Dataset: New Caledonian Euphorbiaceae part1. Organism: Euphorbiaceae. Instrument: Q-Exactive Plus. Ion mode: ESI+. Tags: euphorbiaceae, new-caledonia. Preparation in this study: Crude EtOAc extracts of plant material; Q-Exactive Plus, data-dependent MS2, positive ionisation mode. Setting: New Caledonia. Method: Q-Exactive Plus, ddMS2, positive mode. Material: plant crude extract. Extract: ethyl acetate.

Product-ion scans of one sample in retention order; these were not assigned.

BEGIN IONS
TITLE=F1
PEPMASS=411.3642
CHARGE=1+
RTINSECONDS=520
57.0708 28
67.0551 20
69.0707 66
71.0864 33
81.0707 100
83.0863 31
85.1020 18
93.0705 34
95.0863 71
97.1020 26
105.0706 35
107.0863 38
109.1019 44
119.0859 25
121.1016 30
123.1174 18
131.0859 24
133.1018 25
135.1174 35
145.1016 30
147.1173 27
157.1018 43
159.1174 33
161.1333 18
171.1174 19
175.1120 18
393.3534 16
411.3652 25
END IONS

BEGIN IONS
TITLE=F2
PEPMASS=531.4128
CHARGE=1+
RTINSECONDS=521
64.0249 7
119.0505 6
147.0454 100
148.0486 7
END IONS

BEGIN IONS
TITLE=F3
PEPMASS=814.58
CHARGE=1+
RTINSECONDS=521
447.2173 4
461.2343 7
462.2381 6
507.2776 9
508.2810 4
534.2639 25
535.2711 100
536.2745 52
537.2776 6
END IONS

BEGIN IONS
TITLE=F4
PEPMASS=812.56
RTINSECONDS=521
447.2183 6
461.2342 12
462.2402 4
507.2769 9
534.2639 33
535.2715 100
END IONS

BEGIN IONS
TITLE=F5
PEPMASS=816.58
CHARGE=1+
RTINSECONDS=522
448.2213 5
449.2243 4
462.2384 8
463.2403 8
508.2841 7
509.2839 8
534.2639 5
535.2692 39
536.2738 100
537.2775 93
538.2806 20
END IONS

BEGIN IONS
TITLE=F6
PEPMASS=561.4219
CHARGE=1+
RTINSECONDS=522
145.0299 35
177.0565 100
178.0600 6
END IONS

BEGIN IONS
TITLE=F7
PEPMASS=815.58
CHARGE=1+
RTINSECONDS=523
447.2195 3
448.2224 5
461.2360 5
462.2393 10
463.2420 4
507.2862 5
508.2829 9
534.2658 12
535.2721 70
536.2764 100
537.2795 30
END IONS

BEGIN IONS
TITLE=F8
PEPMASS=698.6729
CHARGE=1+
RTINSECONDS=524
55.0554 3
56.0507 7
57.0710 8
60.0456 100
67.0555 7
69.0711 8
71.0868 7
79.0554 4
81.0711 9
83.0868 9
86.0613 11
90.0562 5
93.0712 5
95.0867 10
97.1024 7
107.0869 4
109.1024 7
121.1024 6
135.1181 5
252.2709 12
254.2859 4
264.2709 51
265.2525 12
270.2814 9
282.2815 81
283.2853 8
300.2924 21
311.2976 5
END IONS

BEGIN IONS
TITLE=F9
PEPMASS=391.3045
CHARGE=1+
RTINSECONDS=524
55.0554 4
57.0711 19
63.9073 5
67.0553 3
69.0711 100
70.0744 3
71.0868 5
81.0712 8
83.0868 26
93.0711 3
95.0868 8
107.0867 5
109.1023 4
121.0660 23
121.1025 4
147.0815 4
149.0245 15
157.0662 5
159.1181 3
171.0819 6
225.1293 4
237.1288 3
251.1452 4
265.1609 3
266.1688 4
391.3026 3
END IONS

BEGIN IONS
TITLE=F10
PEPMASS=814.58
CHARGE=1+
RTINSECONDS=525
447.2214 4
461.2381 8
462.2414 6
507.2830 9
508.2844 4
534.2678 24
535.2749 100
536.2784 50
537.2815 6
END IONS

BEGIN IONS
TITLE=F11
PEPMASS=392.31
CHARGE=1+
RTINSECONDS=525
55.0555 5
57.0711 19
69.0711 100
70.0744 10
71.0868 4
81.0711 8
83.0868 24
93.0712 3
95.0868 8
107.0868 4
109.1025 4
121.0661 19
121.1024 4
145.1024 3
147.0815 3
149.0246 9
157.0661 4
171.0820 6
173.0978 12
251.1452 3
266.1681 4
END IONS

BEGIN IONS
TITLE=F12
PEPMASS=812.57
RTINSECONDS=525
447.2213 7
461.2375 13
462.2431 4
507.2804 9
534.2676 34
535.2753 100
END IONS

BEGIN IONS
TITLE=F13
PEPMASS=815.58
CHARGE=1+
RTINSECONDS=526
447.2203 3
448.2246 5
461.2380 5
462.2410 9
463.2444 4
507.2867 4
508.2855 10
534.2679 14
535.2739 69
536.2782 100
537.2816 31
END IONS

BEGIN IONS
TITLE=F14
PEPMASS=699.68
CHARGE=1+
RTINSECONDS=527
55.0554 4
56.0507 6
57.0711 8
60.0456 100
67.0554 6
69.0711 10
71.0868 7
79.0555 4
81.0712 10
83.0867 10
85.1024 4
86.0613 11
90.0561 5
93.0711 7
95.0868 11
97.1024 8
109.1024 7
121.1024 7
252.2710 11
254.2860 4
264.2707 43
265.2541 11
265.2748 8
270.2813 7
282.2815 71
283.2849 19
300.2923 19
301.2958 5
END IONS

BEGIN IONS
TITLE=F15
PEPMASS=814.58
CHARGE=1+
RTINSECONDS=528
435.2558 3
447.2188 5
461.2352 8
462.2392 6
507.2797 8
508.2826 4
534.2650 24
535.2723 100
536.2757 50
537.2787 6
END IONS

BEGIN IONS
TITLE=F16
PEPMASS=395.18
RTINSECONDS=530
57.0710 5
69.0710 8
81.0711 8
83.0866 5
95.0867 7
98.0976 100
99.1008 4
107.0869 4
109.1024 5
133.1024 5
145.1024 9
147.1182 5
159.1180 7
182.1554 16
311.1197 50
312.1234 6
END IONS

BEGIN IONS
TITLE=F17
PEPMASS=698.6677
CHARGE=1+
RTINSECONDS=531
56.0506 6
57.0710 10
60.0456 100
67.0555 8
69.0710 9
71.0868 8
81.0711 11
83.0867 10
85.1023 5
86.0613 12
93.0711 9
95.0867 12
97.1025 10
107.0867 6
109.1022 7
121.1024 8
135.1182 6
252.2708 13
254.2865 5
262.2554 7
263.2592 5
264.2708 56
265.2517 14
270.2817 9
282.2815 81
283.2852 8
300.2918 24
311.2967 11
END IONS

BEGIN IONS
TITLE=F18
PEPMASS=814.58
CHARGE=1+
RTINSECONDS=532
447.2199 5
461.2363 8
462.2403 6
507.2795 8
508.2827 4
534.2657 26
535.2733 100
536.2767 50
537.2797 7
END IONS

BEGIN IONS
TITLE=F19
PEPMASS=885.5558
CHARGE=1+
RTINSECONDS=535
474.2073 3
475.2144 6
519.2380 5
533.2187 7
534.2275 4
547.2364 100
548.2396 25
579.2642 3
606.2504 4
607.2573 23
608.2604 6
END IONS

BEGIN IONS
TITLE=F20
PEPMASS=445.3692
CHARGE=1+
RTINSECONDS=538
55.0551 23
57.0708 63
69.0707 80
71.0863 40
81.0706 41
83.0863 59
85.1018 19
93.0707 25
95.0862 34
97.1017 48
107.0860 37
109.1018 24
111.0814 8
111.1175 22
121.1017 19
123.1168 14
135.1169 10
137.0601 10
139.0757 100
149.1332 16
151.0758 25
163.1487 11
165.0552 19
165.0912 56
175.1124 7
177.0915 26
181.0865 7
203.1074 22
END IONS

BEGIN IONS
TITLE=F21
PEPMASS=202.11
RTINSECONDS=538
79.0297 3
93.0454 5
95.0861 4
105.0702 3
120.0560 14
121.0638 4
134.0716 4
145.1015 4
147.1171 3
159.1170 4
161.0826 100
162.0876 5
179.0931 6
202.1092 11
END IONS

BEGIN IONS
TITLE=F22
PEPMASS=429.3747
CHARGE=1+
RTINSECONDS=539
57.0709 17
69.0708 9
71.0864 17
81.0706 7
83.0863 6
85.1020 9
95.0863 9
97.1019 5
109.1020 5
111.1176 3
149.0968 11
159.1172 4
163.1121 10
164.0841 3
165.0917 100
166.0952 8
175.1125 5
177.0918 13
187.1126 3
191.1075 18
205.1230 10
219.1388 4
END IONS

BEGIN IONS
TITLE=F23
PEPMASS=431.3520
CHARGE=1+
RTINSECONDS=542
55.0548 5
57.0705 40
69.0704 15
71.0860 33
81.0702 10
83.0859 12
85.1015 15
95.0858 11
97.1014 6
109.1012 9
137.0595 8
151.0750 33
164.0833 6
165.0545 16
165.0908 49
166.0941 19
167.0700 100
168.0738 7
175.0754 6
177.0909 12
179.0701 9
179.1062 6
181.0857 5
189.0907 10
191.1070 7
193.0855 15
203.1062 8
207.1014 17
END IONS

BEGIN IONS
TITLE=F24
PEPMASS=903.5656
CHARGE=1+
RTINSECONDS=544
69.0708 5
81.0708 4
95.0863 3
466.2369 3
494.2718 16
501.2309 3
503.2474 37
504.2520 11
507.2412 14
508.2459 5
521.2570 24
522.2599 7
534.2276 4
537.2490 8
538.2580 9
545.2188 4
546.2238 8
547.2313 7
565.2479 40
566.2488 11
574.2170 6
579.2609 5
580.2703 12
581.2792 100
582.2825 25
607.2548 7
625.2715 6
END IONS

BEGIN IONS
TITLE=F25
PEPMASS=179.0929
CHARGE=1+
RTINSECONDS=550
56.0139 21
68.0500 4
95.0608 29
97.0401 14
110.0714 6
136.0867 6
137.0822 100
138.1028 8
161.0816 5
162.1029 4
179.0936 13
END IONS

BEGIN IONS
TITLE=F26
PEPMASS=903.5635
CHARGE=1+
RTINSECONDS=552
95.0859 4
107.0860 7
451.2087 3
465.2275 14
466.2356 9
476.2581 3
477.2649 4
491.2080 3
492.2113 3
493.2639 13
494.2643 10
503.2444 69
504.2481 17
521.2560 37
522.2570 8
537.2509 80
538.2572 100
539.2620 23
547.2327 18
548.2370 12
565.2449 63
566.2495 16
579.2584 7
581.2781 16
606.2471 4
607.2543 14
608.2559 4
625.2627 11
END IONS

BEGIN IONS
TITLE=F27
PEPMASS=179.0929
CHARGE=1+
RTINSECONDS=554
56.0139 19
68.0500 4
95.0608 26
97.0401 14
97.0763 5
110.0714 8
120.0559 4
122.0717 3
136.0872 10
137.0822 100
137.1061 3
138.1023 8
161.0824 6
162.1029 5
179.0932 15
END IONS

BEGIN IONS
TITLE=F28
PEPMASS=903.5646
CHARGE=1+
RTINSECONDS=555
451.2122 5
465.2286 13
466.2358 10
477.2689 6
491.2024 3
493.2621 14
494.2665 9
503.2445 61
504.2480 17
520.2466 3
521.2556 37
522.2593 10
523.2345 6
537.2503 84
538.2571 100
539.2613 19
547.2341 20
548.2396 7
565.2451 60
566.2488 17
579.2620 5
581.2764 10
606.2472 5
607.2545 13
608.2592 3
625.2660 7
END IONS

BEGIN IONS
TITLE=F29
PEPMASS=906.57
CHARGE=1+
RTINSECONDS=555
466.2311 12
467.2373 11
468.2431 6
494.2690 15
495.2694 13
503.2435 21
504.2476 43
505.2515 37
506.2527 7
521.2545 11
522.2573 24
523.2617 23
524.2592 6
537.2507 19
538.2549 74
539.2590 100
540.2635 54
541.2664 10
548.2383 13
549.2415 12
565.2463 15
566.2479 38
567.2516 40
568.2561 11
582.2761 6
583.2861 7
608.2587 9
609.2619 8
END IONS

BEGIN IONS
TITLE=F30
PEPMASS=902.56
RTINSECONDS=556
69.0705 3
451.2132 6
465.2286 14
466.2366 10
477.2686 8
491.2036 5
492.2163 5
493.2610 18
494.2686 7
501.2298 4
503.2444 92
504.2491 6
509.2179 3
520.2468 5
521.2552 48
523.2343 8
537.2501 94
538.2577 100
547.2342 25
548.2407 4
565.2449 82
566.2501 5
579.2600 6
581.2760 11
606.2481 7
607.2558 13
625.2659 10
END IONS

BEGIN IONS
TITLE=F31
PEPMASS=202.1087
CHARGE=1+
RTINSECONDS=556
79.0294 5
93.0450 5
119.0606 3
120.0558 15
121.0639 4
134.0714 5
161.0822 100
162.0860 6
179.0927 6
202.1088 13
END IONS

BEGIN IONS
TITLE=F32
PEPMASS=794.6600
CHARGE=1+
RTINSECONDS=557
81.0705 1
93.0709 1
95.0862 1
101.0715 1
107.0862 1
109.1019 1
509.3846 2
510.3911 1
794.6573 100
END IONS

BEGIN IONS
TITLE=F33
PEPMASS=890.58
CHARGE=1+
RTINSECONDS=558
477.2201 15
485.2339 13
486.2392 28
487.2485 21
503.2459 14
504.2488 38
505.2528 33
515.2424 23
516.2488 34
517.2512 32
522.2629 12
523.2664 13
531.2401 33
532.2429 100
533.2470 95
534.2476 23
549.2505 12
550.2520 29
551.2598 31
559.2341 18
560.2385 55
561.2410 56
562.2415 12
592.2629 29
593.2678 38
594.2720 12
610.2756 15
611.2758 15
END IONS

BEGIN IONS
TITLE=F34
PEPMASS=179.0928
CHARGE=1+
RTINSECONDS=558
56.0139 25
68.0500 5
95.0608 27
96.0561 4
97.0400 16
110.0714 5
112.0870 3
120.0556 4
136.0869 7
137.0823 100
138.1022 8
161.0824 3
162.1026 5
179.0931 14
END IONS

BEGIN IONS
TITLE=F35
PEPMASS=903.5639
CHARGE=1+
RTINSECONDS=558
451.2131 5
465.2285 13
466.2353 12
476.2564 3
477.2680 7
491.2001 4
492.2136 4
493.2632 14
494.2668 10
503.2443 73
504.2486 19
520.2465 4
521.2552 41
522.2591 9
523.2343 6
537.2499 75
538.2570 100
539.2612 20
547.2340 21
548.2400 8
565.2448 70
566.2487 20
579.2586 5
581.2758 9
606.2476 5
607.2551 14
608.2573 3
625.2672 7
END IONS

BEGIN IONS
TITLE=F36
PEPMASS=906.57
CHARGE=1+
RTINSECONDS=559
466.2329 13
467.2368 14
468.2417 7
494.2707 14
495.2710 12
503.2437 23
504.2475 48
505.2507 42
506.2554 8
521.2529 14
522.2580 28
523.2615 24
537.2501 21
538.2546 70
539.2589 100
540.2631 65
541.2679 11
548.2367 16
549.2411 18
565.2445 15
566.2479 43
567.2532 58
568.2582 20
608.2556 10
609.2626 10
626.2728 9
627.2776 19
628.2840 9
END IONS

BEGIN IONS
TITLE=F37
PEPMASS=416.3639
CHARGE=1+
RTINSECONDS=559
57.0706 5
69.0705 4
71.0862 5
150.0676 38
151.0754 100
152.0799 10
163.0755 4
177.0910 12
191.1066 30
192.1102 3
205.1226 4
416.3654 10
END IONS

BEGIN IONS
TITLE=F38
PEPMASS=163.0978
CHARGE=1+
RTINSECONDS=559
54.0346 85
68.0500 3
80.0375 6
81.0453 57
82.0531 4
95.0607 11
97.0766 5
113.9640 5
120.0558 3
121.0639 9
121.0761 4
122.0715 100
123.0794 3
135.1043 4
136.0870 60
137.0903 3
140.0818 6
149.1199 3
163.0979 91
END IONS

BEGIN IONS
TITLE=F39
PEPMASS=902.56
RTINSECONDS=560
69.0705 4
451.2134 7
465.2293 15
466.2367 10
477.2697 8
491.2038 6
492.2181 6
493.2615 17
494.2681 7
501.2301 4
503.2448 95
504.2502 6
519.2391 5
520.2466 4
521.2556 47
523.2346 7
537.2504 82
538.2581 100
547.2343 26
548.2425 3
565.2452 88
566.2501 6
579.2609 7
581.2769 12
606.2471 7
607.2557 15
625.2662 9
END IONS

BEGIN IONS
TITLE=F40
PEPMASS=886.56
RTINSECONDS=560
69.0705 3
459.2169 7
475.2107 10
477.2245 4
485.2341 21
486.2019 5
502.2362 4
503.2446 37
504.2528 3
513.2289 5
515.2446 32
521.2599 11
531.2395 100
536.2411 3
541.2234 8
547.2338 12
548.2407 10
549.2499 24
550.2572 4
559.2341 52
579.2609 4
591.2603 33
607.2553 4
608.2617 4
609.2706 12
END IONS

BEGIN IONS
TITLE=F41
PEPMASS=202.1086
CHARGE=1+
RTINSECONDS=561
64.0173 8
79.0297 5
93.0450 4
120.0558 15
121.0634 5
134.0712 4
161.0822 100
162.0865 8
179.0927 5
202.1088 12
END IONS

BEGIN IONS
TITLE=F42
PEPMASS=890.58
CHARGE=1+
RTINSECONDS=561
476.2118 11
477.2153 11
485.2344 14
486.2396 29
487.2458 22
503.2441 15
504.2487 38
505.2527 30
515.2428 19
516.2484 40
517.2516 32
522.2629 13
523.2688 10
531.2404 36
532.2435 100
533.2467 98
534.2496 23
549.2479 15
550.2532 33
551.2579 28
559.2345 15
560.2383 56
561.2413 51
562.2437 11
592.2647 28
593.2678 32
610.2745 14
611.2780 15
END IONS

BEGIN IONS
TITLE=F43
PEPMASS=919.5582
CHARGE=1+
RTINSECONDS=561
69.0705 28
267.1491 22
475.2114 26
491.2063 26
501.2309 38
503.2476 90
507.1929 24
517.2261 34
518.2328 21
519.2438 56
520.2479 28
535.2356 45
536.2426 62
537.2522 52
538.2597 26
547.2353 100
548.2399 31
549.2529 30
551.2712 22
552.2756 49
553.2473 39
563.2313 52
565.2491 23
579.2646 45
581.2423 23
597.2379 29
607.2576 71
641.2629 36
END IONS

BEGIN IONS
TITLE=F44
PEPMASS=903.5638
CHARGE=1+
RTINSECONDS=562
451.2136 5
465.2305 10
466.2354 10
476.2543 3
477.2712 7
491.2062 5
492.2166 7
493.2642 15
494.2684 9
501.2259 4
503.2452 71
504.2495 20
520.2473 5
521.2560 41
522.2616 11
523.2336 6
537.2512 68
538.2578 100
539.2614 21
547.2351 24
548.2393 9
565.2457 73
566.2505 21
579.2623 6
581.2770 8
606.2498 6
607.2559 13
625.2668 7
END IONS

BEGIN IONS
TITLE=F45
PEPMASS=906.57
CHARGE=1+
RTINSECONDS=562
466.2344 12
467.2377 16
494.2722 12
495.2711 12
503.2439 25
504.2485 51
505.2513 41
506.2554 8
521.2552 14
522.2592 31
523.2631 21
524.2493 7
537.2528 16
538.2560 64
539.2598 100
540.2639 61
541.2668 11
548.2375 18
549.2425 17
565.2454 14
566.2488 41
567.2529 52
568.2568 14
581.2706 7
582.2792 7
608.2590 12
609.2621 10
627.2770 10
END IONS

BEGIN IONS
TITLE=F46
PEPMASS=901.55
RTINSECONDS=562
69.0705 6
83.0863 4
477.2270 4
491.2031 19
492.2126 12
499.2158 12
501.2342 13
503.2480 100
505.2248 5
517.2258 12
518.2328 8
519.2416 25
521.2610 23
527.2088 6
529.2255 16
535.2427 8
536.2449 11
537.2531 28
538.2604 15
545.2198 4
547.2372 11
551.2308 4
563.2299 14
564.2373 11
565.2462 78
605.2393 4
607.2525 4
623.2523 8
END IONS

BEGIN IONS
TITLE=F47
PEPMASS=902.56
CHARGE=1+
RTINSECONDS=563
69.0714 5
451.2126 6
465.2282 14
466.2366 9
477.2742 7
491.2029 13
492.2082 11
493.2644 17
494.2703 6
501.2312 9
503.2453 98
504.2520 8
519.2397 14
520.2466 7
521.2560 49
523.2347 7
537.2505 85
538.2579 99
547.2343 30
548.2427 5
564.2354 5
565.2450 100
566.2498 9
579.2616 8
581.2767 11
606.2477 8
607.2558 17
625.2654 10
END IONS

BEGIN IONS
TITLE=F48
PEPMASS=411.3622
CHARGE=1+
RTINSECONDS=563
55.0548 5
57.0704 11
67.0546 4
69.0706 26
71.0861 6
81.0704 44
83.0861 17
85.1017 5
93.0701 10
95.0860 24
97.0651 100
97.1015 13
105.0702 4
107.0494 4
107.0858 12
109.0652 86
109.1015 16
110.0681 4
119.0859 4
121.1010 13
123.0806 7
123.1169 6
135.1170 5
147.1166 4
149.1324 4
157.1003 5
159.1164 5
411.3622 29
END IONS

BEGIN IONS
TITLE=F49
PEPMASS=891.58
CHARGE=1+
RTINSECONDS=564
478.2227 11
486.2378 22
487.2444 24
488.2525 12
504.2468 24
505.2504 35
506.2538 22
515.2380 15
516.2469 28
517.2513 37
518.2531 24
523.2658 13
531.2415 20
532.2427 71
533.2461 100
534.2487 71
535.2507 12
550.2483 22
551.2549 27
552.2589 22
560.2378 31
561.2408 50
562.2427 40
563.2446 10
592.2625 18
593.2670 29
594.2680 26
611.2748 12
END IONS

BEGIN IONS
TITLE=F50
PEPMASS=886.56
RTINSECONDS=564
459.2170 7
475.2105 10
477.2251 5
485.2339 22
486.2015 5
501.2287 3
502.2365 5
503.2447 39
504.2521 4
513.2288 5
515.2446 32
521.2603 12
531.2394 100
536.2405 3
541.2234 9
547.2336 14
548.2406 11
549.2498 26
550.2567 5
559.2340 52
579.2612 4
591.2602 34
607.2557 4
608.2621 4
609.2706 13
END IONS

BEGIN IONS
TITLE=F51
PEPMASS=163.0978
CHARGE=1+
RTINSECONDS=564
54.0346 94
80.0373 6
81.0452 55
95.0605 10
97.0763 7
113.9638 6
121.0635 7
121.0770 4
122.0715 100
135.1043 5
136.0870 55
137.0905 5
140.0819 7
163.0979 88
END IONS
